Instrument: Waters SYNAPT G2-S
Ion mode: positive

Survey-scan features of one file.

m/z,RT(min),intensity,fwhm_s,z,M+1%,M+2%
212.089,16.24,5.9e2,10,-,-,-
876.223,16.25,6.4e2,9,-,-,-
1056.237,16.25,3.9e2,6,-,-,-
337.084,16.26,8.3e2,35,-,-,-
613.156,16.26,4.2e2,3,-,-,-
354.156,16.26,5.8e2,10,-,-,-
1021.254,16.26,5.2e2,1,-,-,-
537.143,16.26,5.1e2,6,-,-,-
551.608,16.26,4.6e2,12,-,-,-
514.512,16.27,8.3e2,25,-,-,-
133.029,16.27,8.1e2,28,-,-,-
361.081,16.27,7.9e2,10,-,-,-
838.200,16.27,4.4e2,1,-,-,-
132.014,16.27,4.2e2,8,-,-,-
81.070,16.27,5.6e2,21,-,-,-
136.011,16.27,5.6e2,2,-,-,-
984.237,16.27,5.1e2,3,-,-,-
255.027,16.27,3.9e2,8,-,-,-
877.220,16.27,3.8e2,18,1,58,-
497.038,16.27,6.5e2,26,-,-,-
194.973,16.27,4.7e2,11,-,-,-
238.018,16.27,4.4e2,13,-,-,-
107.014,16.27,3.9e2,6,-,-,-
687.165,16.28,6.9e2,5,-,-,-
279.128,16.28,4.2e2,17,-,-,-
1022.251,16.28,3.7e2,6,-,-,-
161.059,16.28,3.7e2,6,-,-,-
163.038,16.29,4.0e2,3,-,-,-
501.033,16.29,6.2e2,10,-,-,-
486.481,16.29,4.7e2,8,-,-,-
251.027,16.30,6.1e2,39,-,-,-
249.069,16.31,5.8e2,8,-,-,-
262.054,16.37,6.5e2,15,-,-,-
688.168,16.38,5.2e2,11,-,-,-
442.162,16.38,3.8e2,8,-,-,-
337.090,16.38,5.6e2,4,-,-,-
161.049,16.38,5.2e2,5,-,-,-
912.210,16.41,5.9e2,16,-,-,-
687.171,16.43,8.2e2,25,-,-,-
176.071,16.44,4.9e2,1,-,-,-
263.095,16.47,7.9e2,7,-,-,-
324.185,16.47,4.3e2,5,-,-,-
118.001,16.47,4.0e2,9,-,-,-
486.485,16.50,5.1e2,8,-,-,-
613.156,16.52,5.0e2,13,-,-,-
117.998,16.52,4.4e2,3,-,-,-
835.211,16.52,3.9e2,7,-,-,-
1098.263,16.53,4.1e2,8,-,-,-
1096.280,16.54,8.1e2,11,-,-,-
1059.231,16.57,4.6e2,9,-,-,-
281.143,16.61,4.1e2,6,-,-,-
442.041,16.61,3.8e2,10,-,-,-
305.292,16.63,7.8e2,8,-,-,-
761.179,16.63,7.4e2,5,-,-,-
1025.261,16.63,6.6e2,11,-,-,-
297.138,16.63,6.0e2,21,-,-,-
355.056,16.64,4.7e2,20,-,-,-
173.058,16.64,4.3e2,9,-,-,-
251.031,16.65,4.5e2,13,-,-,-
552.036,16.67,4.0e2,6,-,-,-
986.231,16.68,7.7e2,3,-,-,-
249.068,16.68,5.8e2,6,-,-,-
214.246,16.68,5.2e2,19,-,-,-
1026.254,16.68,4.0e2,8,-,-,-
495.042,16.68,3.9e2,22,-,-,-
337.086,16.70,7.3e2,3,-,-,-
132.013,16.71,4.5e2,4,-,-,-
240.261,16.71,3.8e2,23,-,-,-
251.028,16.72,5.7e2,9,-,-,-
262.054,16.72,6.6e2,3,-,-,-
1169.292,16.72,4.2e2,3,-,-,-
459.456,16.73,4.7e2,16,-,-,-
613.151,16.73,6.9e2,3,-,-,-
415.023,16.73,4.5e2,2,-,-,-
1099.286,16.73,3.9e2,9,-,-,-
1100.266,16.74,5.7e2,13,-,-,-
354.155,16.79,4.5e2,36,-,-,-
334.326,16.80,5.4e2,20,-,-,-
1060.241,16.81,7.8e2,18,-,-,-
147.044,16.82,4.3e2,3,-,-,-
836.205,16.82,3.9e2,6,-,-,-
305.292,16.85,6.8e2,12,-,-,-
1061.241,16.85,4.8e2,15,-,-,-
949.237,16.85,4.7e2,9,-,-,-
835.187,16.87,4.4e2,11,-,-,-
391.039,16.87,3.9e2,16,-,-,-
609.029,16.87,3.9e2,3,-,-,-
442.162,16.87,3.8e2,4,-,-,-
910.223,16.89,4.3e2,9,-,-,-
1060.244,16.89,6.9e2,8,-,-,-
281.041,16.91,4.9e2,11,-,-,-
688.162,16.91,4.0e2,13,1,66,-
761.169,16.92,4.2e2,5,1,65,-
654.220,16.92,3.7e2,4,-,-,-
503.029,16.95,5.9e2,7,-,-,-
284.321,16.95,5.1e2,23,-,-,-
337.088,16.95,7.2e2,8,-,-,-
262.055,16.95,5.5e2,15,-,-,-
450.030,16.95,4.8e2,6,-,-,-
603.039,16.95,4.4e2,10,-,-,-
688.169,16.96,6.9e2,15,-,-,-
910.210,16.96,6.3e2,11,-,-,-
1135.264,16.96,4.2e2,13,-,-,-
251.029,17.02,4.1e2,21,-,-,-
762.184,17.03,7.3e2,16,-,-,-
355.061,17.03,4.7e2,3,-,-,-
983.219,17.05,5.5e2,7,-,-,-
334.324,17.05,4.7e2,10,-,-,-
459.462,17.05,4.1e2,3,-,-,-
1059.234,17.07,8.3e2,5,-,-,-
910.218,17.07,7.9e2,8,-,-,-
1021.258,17.09,6.6e2,11,-,-,-
873.225,17.12,6.1e2,22,-,-,-
836.198,17.14,5.8e2,14,-,-,-
240.263,17.14,5.1e2,11,-,-,-
163.038,17.14,4.9e2,6,-,-,-
281.043,17.16,3.9e2,8,-,-,-
93.000,17.17,8.2e2,14,-,-,-
1095.265,17.17,7.5e2,4,-,-,-
515.521,17.17,5.1e2,2,-,-,-
539.140,17.17,3.8e2,3,-,-,-
1134.257,17.17,7.9e2,27,-,-,-
503.032,17.17,6.5e2,5,-,-,-
876.223,17.17,4.0e2,4,-,-,-
613.150,17.18,6.7e2,4,-,-,-
1097.288,17.19,4.4e2,6,-,-,-
450.028,17.19,3.9e2,10,-,-,-
688.174,17.25,4.2e2,5,-,-,-
81.070,17.25,4.7e2,2,-,-,-
495.039,17.25,4.3e2,4,-,-,-
161.049,17.25,3.8e2,13,-,-,-
391.039,17.26,5.2e2,2,-,-,-
147.044,17.26,4.7e2,3,-,-,-
710.176,17.26,4.7e2,6,-,-,-
688.167,17.28,6.7e2,5,-,-,-
949.248,17.28,5.3e2,9,-,-,-
136.009,17.28,4.6e2,2,-,-,-
1023.254,17.29,6.1e2,12,1,89,-
487.487,17.29,4.4e2,2,-,-,-
910.226,17.29,4.1e2,3,-,-,-
875.222,17.31,4.7e2,2,-,-,-
324.183,17.31,4.3e2,2,-,-,-
262.054,17.31,5.5e2,16,-,-,-
910.212,17.32,6.5e2,2,-,-,-
1098.281,17.32,3.8e2,2,-,-,-
1174.281,17.32,5.7e2,3,-,-,-
337.090,17.32,3.8e2,4,-,-,-
495.041,17.36,4.6e2,7,-,-,-
515.508,17.36,3.9e2,2,-,-,-
1023.255,17.37,7.0e2,5,-,-,-
762.178,17.37,6.9e2,5,-,-,-
949.247,17.37,5.2e2,2,1,77,-
355.056,17.37,4.5e2,4,-,-,-
364.178,17.37,4.0e2,2,-,-,-
251.027,17.37,5.1e2,7,-,-,-
950.233,17.37,4.4e2,16,1,61,-
875.216,17.37,4.1e2,1,-,-,-
613.162,17.37,5.1e2,3,-,-,-
1058.228,17.37,4.0e2,2,-,-,-
660.034,17.37,3.8e2,1,-,-,-
688.164,17.38,6.3e2,4,-,-,-
607.033,17.38,4.8e2,7,-,-,-
161.042,17.38,8.7e2,4,-,-,-
836.200,17.38,5.9e2,11,-,-,-
1134.265,17.38,5.5e2,2,-,-,-
337.081,17.38,4.6e2,3,-,-,-
550.605,17.39,5.7e2,7,-,-,-
910.222,17.40,4.8e2,9,-,-,-
1134.249,17.40,4.3e2,7,-,-,-
305.290,17.41,7.3e2,8,-,-,-
762.184,17.42,8.7e2,8,-,-,-
340.034,17.45,4.3e2,9,-,-,-
1023.260,17.48,8.6e2,7,-,-,-
982.246,17.48,5.6e2,7,-,-,-
984.212,17.48,4.8e2,5,-,-,-
875.233,17.49,4.8e2,5,-,-,-
337.086,17.51,5.7e2,8,-,-,-
763.186,17.52,5.7e2,3,-,-,-
1098.266,17.53,5.7e2,3,-,-,-
1024.268,17.53,3.7e2,1,-,-,-
1098.276,17.53,4.8e2,9,-,-,-
495.040,17.54,4.3e2,2,-,-,-
448.029,17.54,6.7e2,2,-,-,-
1173.283,17.55,6.7e2,6,-,-,-
262.057,17.55,3.9e2,2,-,-,-
874.224,17.55,8.6e2,14,-,-,-
442.158,17.55,6.2e2,14,-,-,-
1022.267,17.55,5.2e2,3,-,-,-
949.240,17.56,7.8e2,6,-,-,-
713.032,17.56,5.0e2,3,-,-,-
263.099,17.56,4.2e2,3,-,-,-
1173.293,17.57,4.8e2,2,-,-,-
161.047,17.57,4.8e2,10,-,-,-
910.222,17.57,4.7e2,3,-,-,-
715.034,17.57,3.9e2,3,-,-,-
258.271,17.58,4.3e2,4,-,-,-
710.172,17.59,4.3e2,14,-,-,-
503.030,17.60,7.1e2,12,-,-,-
836.192,17.60,4.7e2,4,-,-,-
1059.247,17.60,4.5e2,1,-,-,-
297.137,17.60,4.0e2,7,-,-,-
873.231,17.60,8.1e2,8,-,-,-
450.028,17.61,4.1e2,8,-,-,-
1132.261,17.61,8.7e2,7,-,-,-
519.117,17.61,4.0e2,3,-,-,-
711.038,17.61,4.7e2,6,-,-,-
1023.243,17.61,4.7e2,5,-,-,-
459.457,17.64,5.9e2,11,-,-,-
178.055,17.64,3.9e2,16,-,-,-
173.059,17.64,4.3e2,6,-,-,-
658.041,17.65,4.4e2,4,-,-,-
1024.267,17.65,4.1e2,4,-,-,-
983.219,17.67,7.1e2,5,-,-,-
603.040,17.67,3.8e2,7,-,-,-
515.513,17.71,5.7e2,7,-,-,-
337.091,17.71,4.4e2,1,-,-,-
1169.290,17.71,6.5e2,2,-,-,-
950.243,17.71,5.9e2,4,1,55,-
1024.253,17.71,5.5e2,5,-,-,-
152.115,17.71,4.9e2,1,-,-,-
688.168,17.72,8.0e2,22,-,-,-
614.154,17.72,4.7e2,11,-,-,-
1131.280,17.75,4.8e2,3,-,-,-
415.017,17.75,3.8e2,2,-,-,-
355.057,17.75,5.1e2,9,1,29,-
1194.035,17.75,3.9e2,2,-,-,-
538.140,17.75,7.7e2,24,-,-,-
1058.241,17.75,7.3e2,7,-,-,-
950.233,17.75,5.3e2,1,-,-,-
1133.251,17.75,4.2e2,1,-,-,-
442.040,17.76,5.7e2,2,-,-,-
279.127,17.76,3.8e2,10,-,-,-
515.515,17.76,7.7e2,11,-,-,-
487.485,17.76,5.0e2,13,-,-,-
262.054,17.77,4.9e2,23,-,-,-
875.236,17.77,4.8e2,5,1,53,-
1058.253,17.77,5.0e2,2,-,-,-
1057.230,17.77,4.6e2,2,-,-,-
1025.258,17.77,4.1e2,4,1,39,-
133.029,17.81,7.4e2,7,-,-,-
948.248,17.81,7.3e2,6,-,-,-
984.236,17.81,6.0e2,4,1,47,-
393.035,17.81,5.7e2,3,-,-,-
1172.293,17.82,4.2e2,4,1,102,-
605.034,17.82,4.8e2,6,-,-,-
950.236,17.83,5.8e2,11,1,60,-
876.228,17.83,4.9e2,1,-,-,-
1132.266,17.83,8.8e2,2,-,-,-
984.225,17.84,5.5e2,3,-,-,-
550.038,17.84,3.9e2,3,-,-,-
835.214,17.84,4.9e2,2,1,47,-
836.187,17.86,3.9e2,6,-,-,-
876.220,17.87,4.9e2,5,-,-,-
182.186,17.87,4.0e2,5,-,-,-
249.068,17.87,4.2e2,5,-,-,-
1024.255,17.87,7.2e2,5,-,-,-
1169.299,17.87,5.4e2,5,-,-,-
710.169,17.87,4.5e2,7,-,-,-
983.220,17.88,6.4e2,6,-,-,-
713.033,17.88,5.5e2,3,-,-,-
1021.240,17.88,4.8e2,7,-,-,-
614.154,17.88,5.7e2,10,-,-,-
354.156,17.92,4.5e2,4,-,-,-
338.038,17.92,4.4e2,8,-,-,-
660.032,17.92,4.2e2,5,-,-,-
1058.252,17.93,5.9e2,4,-,-,-
242.277,17.93,4.2e2,25,-,-,-
910.213,17.93,4.0e2,5,-,-,-
324.184,17.93,3.8e2,4,-,-,-
1095.285,17.93,5.7e2,4,-,-,-
281.042,17.94,4.9e2,5,-,-,-
251.029,17.94,4.5e2,7,-,-,-
984.216,17.94,4.4e2,2,-,-,-
658.036,17.95,4.2e2,5,-,-,-
688.167,17.95,8.0e2,25,-,-,-
487.486,17.95,5.5e2,7,-,-,-
163.038,17.95,4.4e2,7,-,-,-
876.223,17.95,4.4e2,4,-,-,-
835.191,17.95,7.3e2,3,-,-,-
613.148,17.98,6.0e2,4,-,-,-
337.082,17.98,5.0e2,4,-,-,-
1173.285,17.98,4.1e2,7,-,-,-
362.356,17.99,3.8e2,15,-,-,-
495.042,18.00,4.7e2,13,-,-,-
1132.267,18.00,4.5e2,8,-,-,-
614.151,18.00,5.1e2,9,-,-,-
337.085,18.00,8.1e2,5,-,-,-
654.218,18.02,4.0e2,4,-,-,-
710.177,18.05,5.7e2,2,-,-,-
751.201,18.05,4.2e2,3,1,35,-
1059.239,18.05,4.0e2,11,-,-,-
334.323,18.05,7.8e2,3,-,-,-
262.053,18.05,5.0e2,19,-,-,-
393.037,18.05,4.5e2,4,-,-,-
1169.286,18.06,7.0e2,5,-,-,-
1172.287,18.06,4.6e2,12,-,-,-
688.175,18.07,5.8e2,3,1,51,-
1132.258,18.07,5.5e2,2,-,-,-
279.128,18.07,4.3e2,4,-,-,-
948.254,18.07,5.1e2,3,-,-,-
136.011,18.07,4.4e2,2,-,-,-
81.069,18.09,3.9e2,8,-,-,-
1097.269,18.09,8.6e2,14,-,-,-
836.198,18.09,6.7e2,4,-,-,-
607.034,18.09,5.7e2,2,-,-,-
297.138,18.10,4.1e2,3,-,-,-
539.139,18.10,3.8e2,12,-,-,-
515.519,18.10,5.5e2,4,-,-,-
951.230,18.10,3.7e2,6,-,-,-
152.115,18.10,4.2e2,6,-,-,-
801.212,18.10,4.1e2,8,-,-,-
1133.257,18.10,3.8e2,8,1,57,-
950.239,18.11,6.3e2,17,-,-,-
1169.287,18.11,7.9e2,5,-,-,-
950.247,18.11,5.7e2,5,-,-,-
212.090,18.11,5.0e2,7,-,-,-
347.169,18.11,4.4e2,7,-,-,-
236.057,18.11,4.1e2,4,-,-,-
762.173,18.14,4.9e2,4,-,-,-
1131.275,18.16,4.1e2,5,-,-,-
799.208,18.18,6.0e2,4,-,-,-
552.036,18.18,4.4e2,13,-,-,-
249.070,18.18,3.9e2,9,-,-,-
1170.294,18.19,4.5e2,2,-,-,-
173.059,18.19,4.5e2,3,-,-,-
713.036,18.19,4.0e2,6,-,-,-
262.055,18.20,5.3e2,5,-,-,-
948.252,18.21,4.0e2,3,-,-,-
251.027,18.22,8.0e2,4,-,-,-
1170.284,18.22,7.2e2,5,-,-,-
1171.271,18.22,5.2e2,4,-,-,-
1025.258,18.22,4.5e2,4,-,-,-
1057.257,18.22,4.3e2,4,-,-,-
1096.256,18.23,4.0e2,5,-,-,-
984.237,18.23,7.0e2,8,-,-,-
393.035,18.23,4.5e2,6,-,-,-
550.604,18.24,6.7e2,20,-,-,-
800.208,18.24,5.3e2,3,-,-,-
147.044,18.24,4.1e2,3,-,-,-
459.457,18.26,6.5e2,25,-,-,-
1132.261,18.26,6.0e2,20,-,-,-
338.038,18.26,4.7e2,4,-,-,-
1131.247,18.26,4.6e2,2,-,-,-
910.217,18.27,6.2e2,10,-,-,-
614.155,18.27,4.6e2,4,-,-,-
950.239,18.27,6.4e2,14,-,-,-
262.054,18.27,5.8e2,6,-,-,-
1129.277,18.27,6.1e2,3,-,-,-
910.205,18.27,4.2e2,4,-,-,-
688.172,18.28,8.0e2,1,-,-,-
194.972,18.28,3.8e2,3,-,-,-
801.204,18.28,4.0e2,6,-,-,-
1132.246,18.28,3.9e2,2,-,-,-
710.171,18.29,6.7e2,2,-,-,-
71.050,18.29,5.5e2,7,-,-,-
178.055,18.29,5.1e2,2,-,-,-
711.033,18.29,4.4e2,3,-,-,-
836.196,18.30,6.0e2,11,-,-,-
911.214,18.30,3.8e2,2,-,-,-
550.607,18.30,5.1e2,4,1,55,-
688.161,18.30,4.6e2,3,-,-,-
1131.270,18.30,4.6e2,3,-,-,-
984.226,18.30,6.6e2,14,-,-,-
1170.291,18.30,6.6e2,10,-,-,-
442.162,18.30,6.0e2,2,-,-,-
763.184,18.33,4.1e2,6,-,-,-
761.169,18.33,5.2e2,5,-,-,-
607.032,18.33,4.5e2,6,-,-,-
876.232,18.33,4.1e2,6,-,-,-
801.213,18.33,4.0e2,7,-,-,-
1058.243,18.34,6.9e2,12,-,-,-
93.000,18.34,4.7e2,6,-,-,-
605.035,18.38,5.0e2,11,-,-,-
875.215,18.41,5.3e2,5,-,-,-
393.038,18.41,4.5e2,7,-,-,-
762.191,18.41,7.0e2,3,-,-,-
337.082,18.41,4.0e2,3,-,-,-
1024.260,18.43,5.8e2,4,-,-,-
1059.244,18.43,4.3e2,9,-,-,-
951.238,18.43,4.0e2,4,-,-,-
799.210,18.43,6.0e2,26,-,-,-
355.056,18.43,5.4e2,8,-,-,-
660.034,18.43,3.8e2,11,-,-,-
1024.252,18.44,8.5e2,4,-,-,-
1172.281,18.44,6.3e2,5,1,65,31
1099.269,18.44,5.9e2,5,1,37,-
442.041,18.44,5.5e2,28,-,-,-
539.141,18.44,5.1e2,10,-,-,-
242.277,18.44,4.8e2,8,-,-,-
801.204,18.44,4.8e2,4,-,-,-
983.246,18.44,4.2e2,5,-,-,-
101.005,18.44,3.8e2,2,-,-,-
1171.299,18.45,5.5e2,3,-,-,-
713.033,18.45,4.1e2,11,-,-,-
338.037,18.45,4.0e2,10,-,-,-
236.056,18.45,4.4e2,10,-,-,-
161.047,18.45,4.3e2,2,-,-,-
337.084,18.46,6.9e2,24,-,-,-
263.097,18.46,6.4e2,13,-,-,-
1025.250,18.46,4.6e2,11,1,39,-
